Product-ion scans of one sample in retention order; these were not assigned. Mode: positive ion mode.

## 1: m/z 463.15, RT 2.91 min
strong (>30%): 447.16 446.30 421.19 419.17 407.15 393.17 349.14
medium (5-30%): 437.12 420.21 418.36 405.17 404.45 396.99 392.30 391.19 377.19 376.27 375.17 331.22 305.17 303.16 247.00

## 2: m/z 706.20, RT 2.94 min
strong (>30%): 688.44 687.35 664.37 663.36 661.31 631.37 591.28 563.28 547.31 507.33 463.26
medium (5-30%): 662.26 659.35 617.38 599.20 548.31 543.15 533.39 503.28 437.28 425.17 419.25

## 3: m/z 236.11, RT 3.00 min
strong (>30%): 218.00 217.31 207.88 191.97
medium (5-30%): 236.03 226.97 226.26 219.22 208.87 205.16 199.66 198.80 194.01 189.76 188.82 179.88 172.98 150.23 139.92 136.03 125.14 86.15

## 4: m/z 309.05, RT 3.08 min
strong (>30%): 291.08 290.35 265.00 262.84 241.07 235.01
medium (5-30%): 282.85 281.07 280.43 279.05 253.06 251.10 249.04 247.11 243.06 237.04 236.15 234.08 232.98 196.11 195.14 123.03

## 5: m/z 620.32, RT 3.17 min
strong (>30%): 601.24 575.18 463.24 431.94 419.26 377.97
medium (5-30%): 603.16 602.19 591.34 577.28 576.23 573.18 561.23 547.24 531.36 503.24 437.23 433.04 420.25 393.31 379.10 375.18

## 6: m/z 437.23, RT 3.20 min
strong (>30%): 437.24 419.21 393.18 303.08
medium (5-30%): 420.23 394.28 375.19 349.13 331.18 305.19 304.14
weak (<5%): 407.24 391.20 379.19 377.13 376.30 363.10 287.12 261.13 243.07 220.07 218.96

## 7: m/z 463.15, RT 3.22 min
strong (>30%): 447.25 446.32 421.19 419.19 407.13 393.18 349.16
medium (5-30%): 429.20 420.21 418.26 405.18 396.85 391.23 377.23 376.19 375.14 350.28 333.18 331.16 305.23 303.06 246.97

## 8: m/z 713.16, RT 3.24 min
strong (>30%): 695.30 694.34 680.35
medium (5-30%): 681.35 677.18 669.33 668.30 655.37 654.52 641.36 625.37 601.25 596.38 480.29 479.24 463.23 435.22 419.21 391.29 375.27 287.18
weak (<5%): 639.33

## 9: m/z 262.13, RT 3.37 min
strong (>30%): 244.17 243.11 217.17
medium (5-30%): 234.10 218.03 216.06 201.95 200.26 190.04 139.97 138.93
weak (<5%): 245.28 229.17 224.04 204.01 201.04 188.29 173.04 134.01 124.17 123.04 120.20

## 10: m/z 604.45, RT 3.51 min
strong (>30%): 586.26 585.28 561.27 560.30 559.26 515.20 503.24 463.15 459.16 419.23 393.20 375.19
medium (5-30%): 587.30 562.34 547.26 545.25 543.32 517.29 415.27 349.20 331.18 287.19

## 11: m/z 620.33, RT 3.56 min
strong (>30%): 601.27 575.20 547.26 463.23 432.03 419.25 377.96
medium (5-30%): 603.30 602.24 591.25 577.25 576.25 573.98 561.27 531.24 503.24 437.25 433.05 420.25 393.17 379.11 375.20

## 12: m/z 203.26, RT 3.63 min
strong (>30%): 185.03 175.01 161.06 158.96 156.89 134.91 116.90
medium (5-30%): 186.07 174.19 170.90 160.30 146.89 145.06 142.98 131.05 128.76 106.90 98.89 84.88 68.90
weak (<5%): 203.00 112.94

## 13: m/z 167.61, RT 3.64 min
strong (>30%): 148.99 138.84 123.00 94.88
medium (5-30%): 156.99 139.99 124.03
weak (<5%): 150.00 137.02 135.93 128.93 126.14 122.16 120.83 111.92 110.86 106.94 102.86 99.68 96.12 84.01 56.90

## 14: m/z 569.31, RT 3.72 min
strong (>30%): 551.24 550.44 525.23 523.02
medium (5-30%): 569.37 552.20 533.16 526.33 524.21 511.33 509.29 508.27 507.25 500.92 481.30 438.26 437.30 407.19 393.27 351.02 349.17 305.30

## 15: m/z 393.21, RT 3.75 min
strong (>30%): 393.18 376.16 375.17 349.19
medium (5-30%): 350.18 331.19 320.13 305.15 287.19 281.19 261.19
weak (<5%): 348.10 335.20 333.26 332.28 322.03 306.14 282.07 262.18 254.18 243.08 217.05

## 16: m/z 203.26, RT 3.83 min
strong (>30%): 184.94 174.97 158.97 157.00 134.94 116.91
medium (5-30%): 174.17 171.00 160.90 144.94 142.91 132.98 128.84 106.84 98.85 84.89
weak (<5%): 173.01 167.08 147.01 131.00 115.94 68.85

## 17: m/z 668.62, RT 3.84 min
strong (>30%): 636.33 635.31
medium (5-30%): 651.23 650.26 649.36 637.36 633.34 624.30 623.26 622.00 593.32 551.25 507.29 435.24 419.19 375.21
weak (<5%): 625.32 609.30 607.34 579.29 557.31 437.23

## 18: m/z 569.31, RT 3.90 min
strong (>30%): 551.27 550.46 525.26 524.45 523.08 350.90
medium (5-30%): 569.31 533.09 526.27 509.20 508.28 507.27 500.92 482.23 481.22 479.05 463.26 437.31 419.25 407.21 393.22 305.06

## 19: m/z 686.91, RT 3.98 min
strong (>30%): 669.28 668.27 628.35 525.28
medium (5-30%): 651.38 650.34 649.40 643.29 642.39 641.60 640.43 629.24 627.50 626.31 599.30 598.30 523.44 459.23 437.24 419.23 375.16 349.27

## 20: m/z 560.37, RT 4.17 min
strong (>30%): 543.08 542.21 541.31 517.19 516.23 515.22 503.20 492.89 419.22 375.24 349.13 331.11
medium (5-30%): 531.18 521.15 501.42 491.88 473.27 471.29 459.30 415.18 305.17 287.09

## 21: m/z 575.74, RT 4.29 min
strong (>30%): 557.16 531.17 375.19
medium (5-30%): 558.31 547.14 539.12 533.33 529.07 517.11 515.06 506.91 503.14 487.25 463.13 459.21 419.26 393.20 376.17 349.22 331.22 305.16 287.11

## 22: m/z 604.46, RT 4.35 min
strong (>30%): 586.32 585.31 561.27 559.26 515.27 459.22 419.19 393.18 375.20
medium (5-30%): 587.29 560.21 547.22 545.30 517.26 503.20 463.34 437.24 433.26 415.16 349.19 331.11 287.20

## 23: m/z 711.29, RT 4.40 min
strong (>30%): 679.35
medium (5-30%): 693.38 692.49 667.30 653.33 636.34 595.34 551.29
weak (<5%): 666.27 665.38 664.64 651.28 649.30 642.81 637.31 635.34 623.33 552.30 508.27 507.30 481.29 479.23

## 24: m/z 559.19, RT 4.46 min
strong (>30%): 541.07 540.25 522.32 515.14 514.11 512.79 490.83 486.84 331.17
medium (5-30%): 542.05 530.60 516.13 501.01 499.05 471.19 460.26 452.16 415.22 393.22 375.21 349.18 305.21

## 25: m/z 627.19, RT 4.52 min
strong (>30%): 591.31 569.25
medium (5-30%): 609.19 608.28 592.31 590.61 583.24 582.24 581.07 580.09 551.25 539.23 507.28 503.24 331.18
weak (<5%): 570.29 567.16 558.95 514.24 508.26 437.31 349.17

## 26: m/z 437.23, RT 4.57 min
strong (>30%): 437.21 419.20 393.18 303.08
medium (5-30%): 420.24 394.16 375.17 349.25 305.23 304.10 261.26
weak (<5%): 407.16 405.07 392.13 391.12 377.30 363.32 331.25 287.22 243.08 220.15 219.15

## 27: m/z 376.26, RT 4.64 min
strong (>30%): 358.17 302.13 293.17
medium (5-30%): 292.40 275.11 209.09
weak (<5%): 331.18 219.15 210.07

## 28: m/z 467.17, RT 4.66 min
strong (>30%): 451.11 450.24 423.01 319.09 247.02
medium (5-30%): 459.41 452.05 436.20 433.35 425.14 424.22 422.17 411.12 409.08 400.98 397.15 381.07 332.88 306.14 305.14 246.01 244.99

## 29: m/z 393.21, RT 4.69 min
strong (>30%): 393.19 376.15 375.19 350.17 349.15
medium (5-30%): 348.27 332.12 331.08 320.16 305.20 287.11 281.13 261.04
weak (<5%): 365.95 321.19 307.21 306.24 304.25 262.02 254.15 243.15 217.14

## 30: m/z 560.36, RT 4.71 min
strong (>30%): 543.19 542.28 541.42 517.27 516.28 515.23 513.73 473.24 459.28 419.27 375.18 349.28 331.13
medium (5-30%): 531.53 503.15 501.28 491.97 471.29 415.15 393.20 305.22 287.21

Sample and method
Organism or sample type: Ralstonia solanacearum
MS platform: LTQ FT
Preparation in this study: Cultures grown alone or side-by-side on agar medium; extracted with butanol or ACN:H2O (one with DMF:H2O:TFA); LTQ FT mass spectrometry.
Sample: strain: K60-1; extract: butanol; treatment: monoculture (grown alone)
Study: Peanut Pathogen Interactions
Repository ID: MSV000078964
